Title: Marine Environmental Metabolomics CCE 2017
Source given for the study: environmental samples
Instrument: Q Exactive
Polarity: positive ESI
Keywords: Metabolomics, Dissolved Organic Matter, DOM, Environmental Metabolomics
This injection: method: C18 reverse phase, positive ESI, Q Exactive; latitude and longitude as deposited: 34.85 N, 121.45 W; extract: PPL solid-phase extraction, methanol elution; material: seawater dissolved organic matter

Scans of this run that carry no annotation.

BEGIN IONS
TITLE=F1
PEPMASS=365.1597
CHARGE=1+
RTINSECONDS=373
199.112 27
213.128 23
227.107 23
241.123 31
245.117 27
255.138 24
259.133 30
269.117 24
273.148 32
287.128 38
301.143 42
305.138 30
319.154 43
329.138 27
329.175 30
347.149 56
347.187 30
365.159 100
END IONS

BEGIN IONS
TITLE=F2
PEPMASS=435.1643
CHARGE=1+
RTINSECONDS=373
119.086 8
241.122 8
269.118 7
297.148 9
311.127 10
339.125 8
343.154 8
353.178 8
357.134 10
357.172 8
371.145 9
371.191 11
375.141 8
399.184 8
403.136 10
417.145 17
417.194 13
435.162 100
END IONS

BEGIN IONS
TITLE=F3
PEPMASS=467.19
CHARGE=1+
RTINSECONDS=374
123.081 49
241.123 61
243.101 53
255.138 50
283.132 73
297.148 60
325.144 61
329.140 54
343.155 61
357.134 64
371.149 98
375.144 52
389.159 72
403.178 78
417.154 58
431.171 50
447.350 64
449.183 100
END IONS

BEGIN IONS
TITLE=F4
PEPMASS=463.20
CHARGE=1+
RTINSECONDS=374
109.065 15
121.101 12
135.081 16
157.101 13
177.091 12
311.128 13
325.143 18
339.160 15
353.175 12
367.154 19
385.168 17
399.182 23
417.192 13
427.174 20
431.132 15
445.189 21
447.347 15
463.202 100
END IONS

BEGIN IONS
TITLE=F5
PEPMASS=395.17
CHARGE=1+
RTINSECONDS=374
211.112 30
215.107 29
229.122 38
257.117 32
271.133 41
285.112 29
285.149 35
289.144 36
299.128 48
313.144 30
317.139 57
331.154 57
345.133 30
349.165 32
359.149 45
363.146 30
377.161 63
395.170 100
END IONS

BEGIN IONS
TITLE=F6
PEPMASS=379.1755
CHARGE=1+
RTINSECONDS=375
199.112 27
227.108 31
241.123 37
255.138 45
269.153 31
273.147 31
283.133 31
287.164 29
297.148 32
301.143 46
315.159 61
319.154 29
333.170 38
343.154 46
347.112 26
361.127 27
361.165 77
379.176 100
END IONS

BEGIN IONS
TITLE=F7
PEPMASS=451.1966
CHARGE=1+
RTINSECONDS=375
253.124 68
267.138 61
309.148 72
313.142 75
323.164 59
327.160 62
341.138 68
355.154 74
359.149 58
369.171 77
373.125 69
373.169 69
383.152 59
387.183 61
415.175 87
419.182 59
433.193 100
447.348 60
END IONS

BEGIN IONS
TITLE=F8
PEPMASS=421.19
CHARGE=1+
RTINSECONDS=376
227.107 19
241.123 23
283.133 22
297.148 24
301.144 19
311.164 20
315.159 20
325.143 19
329.138 19
339.159 21
343.155 26
357.170 27
361.167 19
375.183 23
385.165 23
403.135 19
403.178 44
421.189 100
END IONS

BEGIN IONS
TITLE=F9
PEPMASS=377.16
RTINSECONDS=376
171.117 13
211.113 13
225.128 12
243.138 15
257.117 14
271.133 15
285.148 17
299.127 19
313.143 26
313.179 13
317.139 16
331.154 24
341.138 18
341.176 12
345.135 13
359.149 30
359.187 13
377.160 100
END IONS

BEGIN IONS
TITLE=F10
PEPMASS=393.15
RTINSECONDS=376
157.101 14
227.107 16
241.124 14
269.117 16
283.133 13
287.128 14
297.148 13
315.122 19
315.159 14
329.138 23
329.175 18
333.133 13
347.149 21
357.136 13
357.169 15
375.139 24
375.187 16
393.152 100
END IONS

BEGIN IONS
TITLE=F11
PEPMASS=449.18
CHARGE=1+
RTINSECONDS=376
173.096 40
199.111 38
255.138 37
269.117 39
297.148 44
311.128 51
325.143 55
343.155 48
353.138 45
357.169 41
367.154 36
371.149 50
385.164 49
403.176 41
413.160 40
417.159 57
431.166 100
447.350 52
END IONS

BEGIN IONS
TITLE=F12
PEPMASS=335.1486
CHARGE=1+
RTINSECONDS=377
157.102 23
171.117 25
187.112 23
201.127 23
211.112 25
215.107 25
229.123 38
243.138 32
257.117 25
271.133 38
271.169 24
275.128 21
289.143 46
299.128 24
299.164 23
317.138 46
317.175 33
335.148 100
END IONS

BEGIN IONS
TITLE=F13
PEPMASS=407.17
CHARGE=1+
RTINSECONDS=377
173.096 12
199.112 12
227.108 12
241.122 15
255.139 12
269.119 14
283.133 20
301.143 18
311.127 16
329.139 22
343.155 22
347.150 13
357.133 14
361.165 17
371.147 17
375.145 16
389.157 27
407.169 100
END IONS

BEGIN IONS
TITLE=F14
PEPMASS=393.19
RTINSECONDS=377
199.112 55
213.128 55
227.107 53
241.123 60
255.138 55
269.117 69
287.127 56
301.143 61
315.123 75
315.159 54
329.138 86
329.175 79
333.134 56
347.149 54
357.171 62
375.144 100
375.182 80
393.194 81
END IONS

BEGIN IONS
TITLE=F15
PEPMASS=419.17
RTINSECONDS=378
253.122 9
267.138 8
281.154 8
295.132 9
313.143 9
323.127 7
327.159 9
337.143 8
341.139 9
355.155 8
355.193 8
373.164 10
383.144 8
383.189 7
387.144 9
401.157 17
401.199 7
419.169 100
END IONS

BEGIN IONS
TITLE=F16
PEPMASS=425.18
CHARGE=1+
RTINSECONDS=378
81.034 66
215.107 56
227.108 65
241.123 63
269.118 69
283.132 72
287.127 76
301.143 85
311.127 68
315.123 72
329.138 100
347.149 100
357.133 59
361.166 58
375.144 57
389.155 66
393.158 62
407.172 81
END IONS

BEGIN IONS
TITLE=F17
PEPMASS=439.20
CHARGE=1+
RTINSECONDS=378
83.050 59
227.108 57
229.122 59
273.112 60
283.133 65
297.148 59
301.143 66
315.123 66
329.139 69
343.117 60
343.155 100
357.171 60
361.127 71
375.183 62
403.177 68
407.127 74
421.194 92
439.206 77
END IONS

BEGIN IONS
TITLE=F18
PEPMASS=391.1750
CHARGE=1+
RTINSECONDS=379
149.023 100
239.108 12
239.143 14
253.124 15
267.138 16
271.133 13
285.148 16
295.132 13
299.128 12
299.164 16
313.143 23
327.159 23
331.152 12
345.170 21
355.155 18
359.152 12
373.166 37
391.175 79
END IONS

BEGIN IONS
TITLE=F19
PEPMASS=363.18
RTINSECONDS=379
211.112 35
229.122 37
243.137 33
257.117 36
257.153 37
271.133 40
285.112 34
285.148 46
299.128 34
299.164 73
303.122 35
303.159 34
317.138 39
317.175 54
327.159 45
345.133 52
345.171 65
363.182 100
END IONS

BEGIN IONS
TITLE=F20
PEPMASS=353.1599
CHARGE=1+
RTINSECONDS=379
145.101 43
173.096 50
187.112 70
215.107 68
229.122 77
243.138 45
247.133 67
257.117 58
271.133 46
275.127 72
289.143 79
293.139 53
303.123 46
307.154 85
317.138 59
321.134 49
335.149 85
353.160 100
END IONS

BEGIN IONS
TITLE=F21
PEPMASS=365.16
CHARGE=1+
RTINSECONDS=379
199.112 26
213.127 24
227.107 27
241.123 36
255.138 24
259.133 27
269.117 25
273.148 26
287.128 35
301.143 44
301.179 25
305.138 25
319.154 39
329.138 26
329.174 24
347.149 53
347.186 31
365.160 100
END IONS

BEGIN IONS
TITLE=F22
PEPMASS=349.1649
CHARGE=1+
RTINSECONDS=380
157.102 24
171.117 21
183.117 21
187.112 19
197.133 23
201.091 20
225.127 25
229.123 26
243.101 19
243.138 34
257.154 31
271.133 34
285.149 39
289.144 21
303.159 50
313.143 27
331.155 57
349.166 100
END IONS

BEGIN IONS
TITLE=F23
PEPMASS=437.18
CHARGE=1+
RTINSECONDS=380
211.112 57
227.107 53
253.123 59
267.138 65
295.133 57
299.127 89
313.143 97
327.159 56
331.154 59
341.139 97
355.154 58
359.149 86
373.165 79
387.144 52
391.176 65
401.153 77
405.159 61
419.167 100
END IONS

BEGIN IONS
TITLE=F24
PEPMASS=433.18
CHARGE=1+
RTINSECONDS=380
83.049 35
195.117 34
281.153 35
295.132 37
309.148 54
313.143 41
323.163 39
327.159 50
337.143 43
341.176 49
351.158 36
355.154 46
369.170 75
373.166 38
387.182 55
397.164 49
401.161 42
415.175 100
END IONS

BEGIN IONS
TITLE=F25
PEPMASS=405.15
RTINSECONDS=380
225.127 7
267.138 9
281.118 7
281.154 9
295.132 8
299.128 8
323.164 8
327.122 7
327.160 14
341.138 10
341.176 11
359.149 10
359.188 8
369.171 11
373.127 9
387.136 11
387.185 18
405.153 100
END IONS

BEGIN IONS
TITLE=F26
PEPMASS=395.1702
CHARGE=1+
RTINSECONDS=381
173.096 31
215.107 34
229.122 39
257.118 44
271.133 51
285.148 40
289.143 34
299.128 47
303.159 30
317.138 62
331.154 54
335.149 35
345.134 32
349.165 36
359.149 40
363.145 32
377.159 61
395.169 100
END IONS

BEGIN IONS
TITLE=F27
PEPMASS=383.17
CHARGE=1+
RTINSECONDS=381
171.117 48
173.096 49
203.106 51
217.122 59
227.108 48
231.102 52
241.123 55
245.116 68
259.133 85
273.113 51
273.147 51
287.127 91
301.143 57
305.138 99
319.154 61
333.133 66
347.149 65
365.160 100
END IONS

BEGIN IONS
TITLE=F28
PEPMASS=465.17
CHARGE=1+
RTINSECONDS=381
83.049 8
107.086 8
119.086 8
253.123 9
283.133 8
313.143 10
341.140 10
341.174 9
369.174 10
387.143 8
387.187 10
401.160 8
401.205 9
429.196 9
433.144 10
447.154 11
447.349 8
465.174 100
END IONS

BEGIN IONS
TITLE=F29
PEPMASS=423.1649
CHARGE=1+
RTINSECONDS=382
215.107 16
257.118 14
285.112 16
299.128 19
299.164 15
317.139 15
327.128 15
327.160 15
345.134 20
345.171 13
359.147 17
359.187 17
377.158 17
387.183 15
391.137 17
405.145 19
405.202 17
423.164 100
END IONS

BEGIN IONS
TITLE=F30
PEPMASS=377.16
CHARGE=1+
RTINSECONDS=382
225.128 13
229.123 11
239.144 11
253.123 13
267.138 12
271.133 18
285.149 17
295.133 11
299.128 15
299.164 12
313.143 22
317.139 15
331.154 51
341.144 11
341.172 11
359.150 29
359.187 15
377.159 100
END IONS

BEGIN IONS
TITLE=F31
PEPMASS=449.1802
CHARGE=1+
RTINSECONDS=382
109.065 8
265.123 9
297.115 8
307.132 8
311.127 10
311.165 9
325.143 9
339.159 8
343.155 10
353.138 10
371.147 10
385.162 13
389.161 8
413.151 8
417.156 14
431.167 19
447.348 11
449.186 100
END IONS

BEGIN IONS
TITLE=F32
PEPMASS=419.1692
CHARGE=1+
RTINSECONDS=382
213.092 40
241.123 45
255.101 44
255.138 41
269.153 44
283.132 44
297.148 55
311.164 50
315.158 49
325.143 53
329.143 40
339.160 49
343.155 58
357.170 77
371.150 41
375.184 59
385.164 63
403.176 100
END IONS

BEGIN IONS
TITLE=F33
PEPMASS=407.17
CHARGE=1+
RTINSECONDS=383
241.123 13
255.138 15
283.133 21
287.127 13
301.143 17
311.127 15
315.159 17
329.138 23
329.175 14
343.154 26
343.191 13
347.150 14
361.163 18
371.147 16
375.145 16
389.156 30
389.205 14
407.169 100
END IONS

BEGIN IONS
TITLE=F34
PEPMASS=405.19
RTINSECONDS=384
195.117 22
211.113 23
267.138 25
281.153 23
295.132 25
299.128 22
313.144 25
327.122 23
327.159 30
341.138 24
341.175 40
345.171 23
359.147 31
359.190 22
369.170 27
387.135 37
387.186 50
405.193 100
END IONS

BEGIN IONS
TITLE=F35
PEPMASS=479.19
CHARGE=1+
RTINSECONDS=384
95.049 11
125.060 11
133.101 11
295.132 14
309.147 10
323.128 11
337.143 13
355.155 10
369.169 13
383.148 17
401.161 16
415.173 15
429.154 14
443.208 13
447.166 13
447.346 13
461.173 20
479.193 100
END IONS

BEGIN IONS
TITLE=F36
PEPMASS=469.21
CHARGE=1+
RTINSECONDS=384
81.034 100
105.070 51
109.065 53
135.080 62
141.055 73
149.097 50
177.092 50
220.956 55
229.123 75
239.107 60
299.128 55
313.143 53
359.149 59
373.166 75
391.138 60
433.186 61
447.347 76
451.204 56
END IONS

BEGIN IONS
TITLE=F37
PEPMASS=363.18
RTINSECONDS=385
211.113 37
225.128 36
229.123 45
239.108 34
257.116 43
257.154 42
271.133 40
271.169 48
285.113 39
285.149 47
299.127 38
299.164 83
303.123 38
317.139 50
317.175 60
327.160 54
345.133 49
345.171 100
END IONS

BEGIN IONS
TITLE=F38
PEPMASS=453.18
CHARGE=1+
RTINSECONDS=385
135.080 16
177.091 15
255.102 17
269.117 14
283.132 14
297.112 17
297.148 18
311.127 17
311.163 15
315.121 20
329.138 25
357.132 23
375.142 19
389.158 15
403.138 14
421.145 21
447.347 21
453.177 100
END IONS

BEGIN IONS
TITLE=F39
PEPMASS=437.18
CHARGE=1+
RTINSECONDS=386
187.112 53
227.108 58
239.106 53
267.138 60
271.133 70
281.117 67
285.148 59
299.128 68
313.143 94
341.139 90
355.154 56
359.149 91
373.165 85
387.142 54
391.177 58
401.153 60
405.156 74
419.167 100
END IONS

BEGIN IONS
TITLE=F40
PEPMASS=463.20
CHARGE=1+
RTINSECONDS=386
83.049 17
95.049 16
119.086 18
157.102 17
175.076 16
279.137 17
307.133 16
325.143 16
339.160 19
367.155 20
381.171 16
385.167 22
399.181 21
427.170 23
431.173 22
445.191 45
447.348 21
463.204 100
END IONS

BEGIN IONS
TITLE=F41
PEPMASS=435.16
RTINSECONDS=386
119.086 8
283.132 9
297.146 8
311.125 9
311.162 9
325.142 10
329.136 9
339.158 8
353.173 8
357.133 9
357.169 9
371.146 8
371.184 12
399.181 10
403.134 9
417.142 12
417.190 11
435.160 100
END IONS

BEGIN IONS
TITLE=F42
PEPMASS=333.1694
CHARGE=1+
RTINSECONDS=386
157.101 19
171.117 21
185.133 22
199.112 25
227.107 20
227.143 28
241.123 23
245.117 18
255.138 23
269.153 29
273.115 21
273.146 24
287.128 30
287.164 43
297.148 19
315.123 26
315.159 45
333.170 100
END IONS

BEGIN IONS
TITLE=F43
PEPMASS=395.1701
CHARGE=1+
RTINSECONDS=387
215.107 29
229.122 32
253.123 27
257.117 33
271.132 41
285.148 31
289.143 27
299.128 38
303.123 26
317.138 44
331.154 48
335.149 27
345.134 27
349.165 30
359.149 36
363.144 35
377.160 57
395.169 100
END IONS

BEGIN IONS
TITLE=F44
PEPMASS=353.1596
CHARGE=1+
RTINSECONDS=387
173.096 23
187.112 29
201.127 22
215.107 31
229.123 40
233.117 31
243.138 29
247.133 32
257.117 31
261.112 21
275.128 39
289.143 43
293.139 28
307.154 39
317.139 31
321.134 24
335.149 47
353.159 100
END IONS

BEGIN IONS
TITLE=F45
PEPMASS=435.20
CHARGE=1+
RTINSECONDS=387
157.101 72
269.117 64
283.131 72
297.146 74
311.126 73
311.162 83
325.142 66
339.160 73
343.152 61
353.173 87
357.131 73
357.173 80
371.184 90
389.157 75
399.183 90
403.132 98
417.141 75
417.189 100
END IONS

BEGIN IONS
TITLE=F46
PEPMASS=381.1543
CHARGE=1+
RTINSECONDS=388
215.107 31
229.122 29
243.102 27
243.138 27
257.117 31
257.154 25
271.134 25
275.128 32
285.113 31
285.149 25
303.123 34
317.139 32
317.176 30
335.150 24
345.171 28
363.145 41
363.183 29
381.154 100
END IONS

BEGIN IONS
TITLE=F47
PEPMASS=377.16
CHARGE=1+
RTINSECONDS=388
171.117 11
211.113 11
229.123 12
253.123 13
271.133 15
285.149 13
299.128 17
299.164 12
313.143 23
313.180 12
317.139 16
331.154 25
341.141 12
341.174 14
345.135 13
359.149 31
359.187 19
377.159 100
END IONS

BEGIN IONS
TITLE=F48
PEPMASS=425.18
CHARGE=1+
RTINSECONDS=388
157.101 59
227.108 78
241.123 74
269.117 70
283.133 69
287.128 75
301.143 77
315.122 66
329.138 100
333.134 58
343.154 63
347.150 83
361.165 76
365.160 71
375.144 80
389.157 61
393.160 57
407.170 73
END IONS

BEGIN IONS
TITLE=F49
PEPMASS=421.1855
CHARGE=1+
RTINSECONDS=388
241.121 17
255.138 17
269.154 20
283.133 19
297.148 21
311.164 19
315.159 21
325.143 20
329.138 17
339.159 21
343.156 27
357.170 33
371.151 17
375.184 20
385.164 20
389.163 19
403.176 41
421.189 100
END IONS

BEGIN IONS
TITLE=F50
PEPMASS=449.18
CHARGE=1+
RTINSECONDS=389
157.102 8
189.092 8
211.111 8
269.117 8
283.133 8
297.148 9
325.143 12
339.160 8
353.139 10
357.171 9
371.148 11
385.162 10
403.174 9
413.205 9
417.157 11
431.164 16
447.348 11
449.185 100
END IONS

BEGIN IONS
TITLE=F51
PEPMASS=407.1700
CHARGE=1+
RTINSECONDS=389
241.123 15
255.139 15
269.117 15
269.153 13
283.133 17
297.148 13
301.143 16
311.128 13
329.139 18
343.154 24
343.191 14
347.150 12
361.165 15
371.147 14
375.143 16
389.156 30
389.198 13
407.169 100
END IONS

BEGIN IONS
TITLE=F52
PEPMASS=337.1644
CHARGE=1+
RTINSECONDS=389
157.101 34
171.117 37
189.091 30
203.107 40
217.123 45
227.143 31
231.102 40
231.138 49
245.154 41
255.138 32
259.133 54
273.148 61
277.144 39
291.123 33
291.159 60
301.143 46
319.154 93
337.165 100
END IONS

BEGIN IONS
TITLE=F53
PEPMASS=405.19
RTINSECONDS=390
107.086 30
267.138 30
281.154 28
299.133 26
299.164 25
313.143 29
323.165 28
327.122 26
327.159 32
341.137 25
341.175 43
359.149 28
359.187 29
369.171 37
373.122 29
387.136 36
387.186 49
405.193 100
END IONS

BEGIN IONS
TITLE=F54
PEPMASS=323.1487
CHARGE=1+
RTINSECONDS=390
119.086 31
171.117 38
175.112 29
189.128 28
199.112 35
203.106 37
217.123 59
231.103 34
231.138 48
245.117 61
259.133 47
263.127 40
277.144 51
287.131 31
287.161 31
305.138 60
305.174 38
323.148 100
END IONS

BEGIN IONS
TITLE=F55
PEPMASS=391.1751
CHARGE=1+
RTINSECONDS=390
149.024 100
157.101 12
225.127 14
239.142 12
253.123 15
257.154 12
267.138 16
271.133 16
285.148 17
299.163 14
309.148 12
313.143 22
327.159 22
331.154 13
345.170 21
355.154 14
373.166 34
391.175 91
END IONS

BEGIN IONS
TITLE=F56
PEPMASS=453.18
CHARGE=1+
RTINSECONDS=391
135.080 15
159.080 13
173.097 14
203.105 15
255.138 15
283.132 15
297.112 15
315.123 14
329.138 17
343.156 15
357.134 14
375.141 18
403.132 14
417.198 18
421.145 22
435.157 21
447.347 15
453.175 100
END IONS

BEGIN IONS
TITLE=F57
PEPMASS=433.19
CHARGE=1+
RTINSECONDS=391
119.086 9
161.097 9
183.117 8
253.123 9
295.133 9
309.148 13
313.144 10
327.159 9
337.143 9
341.176 9
355.155 16
369.170 14
373.165 9
387.180 15
397.162 11
401.167 12
415.175 25
433.187 100
END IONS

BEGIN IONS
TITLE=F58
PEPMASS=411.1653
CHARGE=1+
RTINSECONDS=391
203.107 29
227.107 31
229.122 27
259.132 29
273.112 31
287.127 39
301.111 27
301.142 28
315.123 39
315.159 35
333.133 44
333.170 29
347.149 30
365.161 31
375.182 27
379.134 31
393.149 31
411.166 100
END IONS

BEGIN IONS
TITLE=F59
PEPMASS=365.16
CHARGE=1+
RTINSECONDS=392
213.127 30
217.122 26
227.107 29
241.123 31
245.117 29
259.133 32
273.149 26
287.128 41
301.143 38
301.180 29
305.139 25
319.154 39
329.138 24
329.175 27
333.134 30
347.149 55
347.187 30
365.159 100
END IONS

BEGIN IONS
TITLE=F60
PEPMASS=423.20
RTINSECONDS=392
215.107 60
229.123 67
257.117 58
299.126 73
317.137 74
327.121 63
327.157 78
331.153 60
341.174 60
345.131 83
345.169 66
359.184 77
363.142 62
377.157 63
387.184 73
391.134 66
405.146 100
405.190 83
END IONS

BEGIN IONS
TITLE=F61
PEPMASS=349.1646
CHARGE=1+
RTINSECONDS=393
157.102 22
171.117 22
183.117 21
197.132 21
211.113 21
229.123 29
243.101 22
243.138 31
257.117 23
257.154 42
265.064 24
271.133 28
285.149 52
289.143 27
303.159 55
313.143 27
331.154 62
349.165 100
END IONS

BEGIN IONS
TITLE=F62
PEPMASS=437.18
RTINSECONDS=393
225.128 53
229.123 50
253.124 62
257.116 49
267.138 71
271.132 50
299.128 79
313.143 71
331.154 51
341.139 73
355.154 54
359.149 89
373.165 68
377.161 50
391.174 55
401.153 64
405.159 85
419.167 100
END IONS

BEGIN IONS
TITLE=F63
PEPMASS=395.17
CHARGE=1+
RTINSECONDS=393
157.101 24
215.107 26
229.122 27
243.137 23
257.117 35
271.133 31
275.128 22
289.144 27
299.128 33
317.139 47
331.154 43
335.149 28
345.134 25
349.165 25
359.149 25
363.145 29
377.160 47
395.170 100
END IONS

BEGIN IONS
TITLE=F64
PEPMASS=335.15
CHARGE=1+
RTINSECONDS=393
145.101 18
157.101 20
159.117 17
187.112 19
201.127 18
215.108 22
229.123 35
243.138 28
257.117 29
271.133 34
271.169 20
275.128 24
289.143 38
299.127 19
299.164 19
317.138 41
317.175 37
335.148 100
END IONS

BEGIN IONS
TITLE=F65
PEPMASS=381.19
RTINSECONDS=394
215.107 77
229.123 73
243.101 68
243.138 58
257.117 70
275.128 60
285.148 65
299.163 58
303.122 87
303.158 69
317.138 77
317.175 78
331.117 63
335.149 74
345.170 64
349.128 72
363.143 100
363.182 83
END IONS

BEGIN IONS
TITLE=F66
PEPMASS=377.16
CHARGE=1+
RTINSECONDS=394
211.112 13
229.123 15
253.123 15
257.118 13
271.133 15
285.149 19
299.128 22
299.164 18
313.143 17
313.180 15
317.139 16
331.154 23
341.145 13
341.173 14
345.133 15
359.149 28
359.186 22
377.159 100
END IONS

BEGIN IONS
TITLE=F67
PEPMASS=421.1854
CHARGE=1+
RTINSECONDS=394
211.112 19
257.116 16
269.153 18
283.133 21
297.148 23
311.165 17
315.159 19
325.144 19
329.175 19
339.159 19
343.155 22
357.170 37
361.165 20
375.182 20
385.164 27
389.166 21
403.176 44
421.189 100
END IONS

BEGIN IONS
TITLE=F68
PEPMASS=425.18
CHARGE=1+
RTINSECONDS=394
199.112 69
227.107 70
241.123 70
255.140 69
269.119 66
283.133 72
287.128 96
297.111 66
301.143 87
315.122 78
315.159 74
329.139 100
343.154 68
347.149 88
361.166 89
365.161 66
375.144 79
407.168 91
END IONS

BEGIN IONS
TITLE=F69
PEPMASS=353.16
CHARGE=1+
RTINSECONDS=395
159.117 37
173.096 43
187.112 46
215.107 43
229.122 57
233.118 40
247.133 37
257.117 51
261.113 33
275.128 66
289.143 54
293.139 33
307.154 45
317.138 43
321.134 37
335.149 66
335.186 33
353.158 100
END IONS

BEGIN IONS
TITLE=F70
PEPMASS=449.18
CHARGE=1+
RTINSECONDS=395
145.101 7
159.080 7
211.112 8
241.122 8
297.148 9
311.163 8
325.143 8
343.154 8
353.175 8
367.191 7
371.147 10
385.160 9
389.159 8
403.174 8
417.155 11
431.165 16
447.347 9
449.185 100
END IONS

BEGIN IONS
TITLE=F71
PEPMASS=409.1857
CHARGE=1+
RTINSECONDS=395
215.108 43
225.127 44
229.122 42
243.138 40
257.117 46
257.154 41
271.132 50
285.148 68
313.143 73
317.138 46
327.159 48
331.154 69
345.170 67
359.149 47
373.165 53
377.162 43
391.178 81
409.189 100
END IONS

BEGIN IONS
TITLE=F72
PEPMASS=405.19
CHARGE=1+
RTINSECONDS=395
211.112 24
241.123 21
281.153 26
285.148 24
299.164 24
313.143 28
313.180 21
323.164 21
327.122 28
327.159 34
341.175 42
359.148 25
359.186 23
369.171 29
373.128 30
387.136 28
387.183 56
405.193 100
END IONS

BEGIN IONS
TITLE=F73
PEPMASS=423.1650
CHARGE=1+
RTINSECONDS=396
215.107 13
229.122 12
257.117 14
271.132 14
285.111 12
285.145 14
299.126 12
299.163 12
313.142 13
327.158 13
345.133 17
345.170 12
359.147 12
359.187 16
387.183 15
391.133 14
405.200 17
423.161 100
END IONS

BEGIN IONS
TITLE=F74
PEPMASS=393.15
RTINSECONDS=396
241.123 15
269.117 13
269.152 15
283.132 11
287.127 16
297.147 13
301.142 11
315.121 17
315.159 15
329.138 13
329.174 21
333.134 14
333.163 12
347.148 11
357.169 17
375.141 18
375.181 24
393.151 100
END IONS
